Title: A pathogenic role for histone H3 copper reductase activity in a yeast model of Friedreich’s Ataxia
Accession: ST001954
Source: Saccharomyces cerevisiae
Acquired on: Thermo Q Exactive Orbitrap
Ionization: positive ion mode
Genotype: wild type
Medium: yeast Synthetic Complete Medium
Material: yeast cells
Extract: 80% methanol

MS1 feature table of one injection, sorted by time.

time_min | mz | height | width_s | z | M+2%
12.49 | 303.2138 | 1.3e5 | 28 | - | -
12.54 | 112.0871 | 7.5e5 | 35 | - | -
12.54 | 114.0552 | 1.7e5 | 57 | - | -
12.54 | 152.1105 | 1.4e5 | 18 | - | -
12.54 | 332.6576 | 1.3e5 | 22 | - | -
12.54 | 159.1129 | 9.8e4 | 88 | - | -
12.54 | 102.0917 | 9.4e4 | 31 | - | -
12.54 | 83.0609 | 5.8e4 | 162 | - | -
12.59 | 198.1727 | 6.6e5 | 40 | - | -
12.59 | 173.1034 | 6.5e5 | 24 | - | -
12.59 | 146.0924 | 1.5e5 | 15 | - | -
12.59 | 545.3244 | 1.0e5 | 15 | - | -
12.59 | 395.4102 | 7.5e4 | 15 | - | -
12.59 | 393.2854 | 7.1e4 | 95 | - | -
12.59 | 133.0607 | 6.6e4 | 162 | - | -
12.59 | 254.0920 | 5.7e4 | 28 | - | -
12.59 | 338.1852 | 4.3e4 | 15 | - | -
12.59 | 129.0739 | 3.4e4 | 35 | - | -
12.63 | 371.2119 | 3.0e5 | 22 | 1 | -
12.63 | 621.3185 | 1.4e5 | 38 | - | -
12.63 | 174.0878 | 1.4e5 | 25 | - | -
12.63 | 267.1071 | 1.1e5 | 48 | - | -
12.63 | 447.2074 | 9.7e4 | 15 | - | -
12.63 | 147.1611 | 6.8e4 | 12 | - | -
12.63 | 176.1850 | 6.4e4 | 22 | - | -
12.63 | 189.0980 | 5.3e4 | 22 | - | -
12.63 | 86.0606 | 4.8e4 | 201 | - | -
12.69 | 104.0709 | 4.9e5 | 22 | - | -
12.69 | 110.0715 | 1.8e5 | 152 | - | -
12.69 | 142.0974 | 1.8e5 | 210 | - | -
12.69 | 212.1049 | 1.6e5 | 19 | - | -
12.69 | 212.1286 | 1.5e5 | 85 | - | -
12.69 | 144.9821 | 1.4e5 | 213 | - | -
12.69 | 407.1703 | 1.2e5 | 74 | - | -
12.69 | 144.0655 | 1.1e5 | 204 | - | -
12.69 | 179.0481 | 1.1e5 | 92 | - | -
12.69 | 147.1188 | 1.0e5 | 35 | - | -
12.69 | 212.1371 | 8.0e4 | 19 | - | -
12.69 | 186.1236 | 7.4e4 | 208 | - | -
12.69 | 147.1369 | 6.9e4 | 12 | - | -
12.69 | 124.0587 | 6.8e4 | 61 | - | -
12.69 | 313.1751 | 5.4e4 | 195 | - | -
12.69 | 279.1588 | 5.3e4 | 213 | - | -
12.69 | 124.0394 | 4.8e4 | 205 | - | -
12.69 | 482.2022 | 4.7e4 | 19 | - | -
12.69 | 643.3001 | 4.4e4 | 12 | - | -
12.69 | 401.2472 | 3.8e4 | 195 | - | -
12.74 | 358.2000 | 4.6e5 | 51 | 1 | -
12.74 | 213.0943 | 1.4e5 | 45 | - | -
12.74 | 157.1698 | 9.2e4 | 74 | - | -
12.74 | 95.0608 | 8.9e4 | 229 | - | -
12.74 | 283.1220 | 6.2e4 | 82 | - | -
12.74 | 189.1235 | 5.2e4 | 132 | - | -
12.74 | 219.0826 | 4.7e4 | 42 | - | -
12.74 | 433.3305 | 4.7e4 | 201 | - | -
12.74 | 230.6348 | 3.4e4 | 13 | - | -
12.74 | 343.2056 | 3.4e4 | 23 | - | -
12.74 | 408.1878 | 2.9e4 | 26 | - | -
12.74 | 343.1935 | 2.8e4 | 26 | - | -
12.74 | 99.0557 | 2.7e4 | 195 | - | -
12.74 | 98.0604 | 2.7e4 | 126 | - | -
12.74 | 156.0589 | 2.6e4 | 62 | - | -
12.74 | 237.1958 | 2.5e4 | 195 | - | -
12.74 | 158.1539 | 2.5e4 | 195 | - | -
12.74 | 245.0589 | 2.4e4 | 56 | - | -
12.74 | 149.1197 | 1.7e4 | 52 | - | -
12.79 | 212.0842 | 2.0e5 | 197 | - | -
12.79 | 212.0623 | 1.4e5 | 25 | - | -
12.79 | 201.1156 | 9.7e4 | 32 | - | -
12.79 | 295.0772 | 8.2e4 | 32 | - | -
12.79 | 420.3183 | 4.2e4 | 205 | - | -
12.79 | 454.1958 | 4.2e4 | 52 | - | -
12.79 | 310.0954 | 3.1e4 | 119 | - | -
12.79 | 365.2064 | 3.1e4 | 195 | - | -
12.79 | 317.0594 | 2.5e4 | 19 | - | -
12.79 | 145.0512 | 2.0e4 | 58 | - | -
12.79 | 145.0970 | 1.9e4 | 189 | - | -
12.79 | 168.0654 | 1.4e4 | 185 | - | -
12.85 | 130.0499 | 3.0e5 | 26 | - | -
12.85 | 423.1822 | 8.1e4 | 65 | - | -
12.85 | 212.1238 | 6.4e4 | 36 | - | -
12.85 | 100.0761 | 5.6e4 | 176 | - | -
12.85 | 252.1629 | 4.1e4 | 13 | - | -
12.85 | 379.1640 | 3.6e4 | 139 | - | -
12.85 | 121.0690 | 3.4e4 | 136 | - | -
12.85 | 246.1333 | 3.0e4 | 189 | - | -
12.85 | 329.0046 | 2.5e4 | 36 | - | -
12.85 | 408.1739 | 2.0e4 | 72 | - | -
12.85 | 476.1988 | 1.8e4 | 72 | - | -
12.85 | 147.1283 | 1.7e4 | 19 | - | -
12.85 | 394.1887 | 1.6e4 | 86 | - | -
12.90 | 147.0764 | 7.6e5 | 136 | 1 | -
12.90 | 194.0845 | 4.4e5 | 207 | - | -
12.90 | 187.1190 | 1.9e5 | 19 | - | -
12.90 | 212.1055 | 1.7e5 | 179 | - | -
12.90 | 158.0810 | 1.2e5 | 207 | - | -
12.90 | 160.0966 | 5.0e4 | 198 | - | -
12.90 | 212.0780 | 4.7e4 | 19 | - | -
12.90 | 188.1283 | 3.9e4 | 198 | - | -
12.90 | 367.1642 | 3.9e4 | 120 | - | -
